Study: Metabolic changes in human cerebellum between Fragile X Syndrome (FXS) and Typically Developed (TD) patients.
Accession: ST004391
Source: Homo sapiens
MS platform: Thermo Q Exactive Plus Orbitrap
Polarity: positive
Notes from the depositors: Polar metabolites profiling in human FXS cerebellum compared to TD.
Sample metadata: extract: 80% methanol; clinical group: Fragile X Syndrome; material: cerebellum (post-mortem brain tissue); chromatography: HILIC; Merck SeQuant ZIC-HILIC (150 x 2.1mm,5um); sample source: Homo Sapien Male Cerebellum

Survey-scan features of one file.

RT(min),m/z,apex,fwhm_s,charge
7.54,215.983,1.7e5,16,-
7.54,216.981,8.1e4,16,-
7.54,176.953,6.5e4,16,-
7.54,127.100,4.4e4,10,-
7.54,154.087,3.7e4,35,-
7.54,316.212,3.5e4,158,-
7.54,96.922,3.3e4,12,-
7.54,177.952,3.1e4,10,-
7.54,218.978,3.1e4,15,-
7.54,332.941,2.9e4,7,-
7.54,276.979,2.8e4,12,-
7.54,218.102,2.7e4,9,-
7.54,338.004,2.7e4,9,-
7.54,334.937,2.7e4,6,-
7.54,709.490,2.7e4,22,-
7.54,138.055,2.3e4,22,-
7.54,211.169,2.1e4,18,-
7.56,213.094,7.9e4,149,-
7.56,190.082,7.2e4,9,-
7.56,262.074,6.7e4,9,-
7.56,274.982,5.5e4,13,-
7.56,91.123,4.8e4,10,-
7.56,171.138,4.2e4,44,-
7.56,221.042,4.1e4,15,-
7.56,270.119,4.0e4,19,-
7.56,192.957,3.7e4,10,-
7.56,178.949,3.4e4,13,-
7.56,82.945,3.2e4,10,-
7.56,164.092,3.0e4,38,-
7.56,228.144,2.9e4,9,-
7.56,356.017,2.9e4,7,-
7.56,188.092,2.7e4,31,-
7.56,429.208,2.7e4,7,-
7.56,151.087,2.4e4,15,-
7.56,152.071,2.4e4,10,-
7.56,468.389,2.3e4,19,-
7.56,87.045,2.1e4,26,-
7.56,200.165,1.7e4,16,-
7.59,175.955,6.1e4,16,-
7.59,124.087,4.9e4,13,-
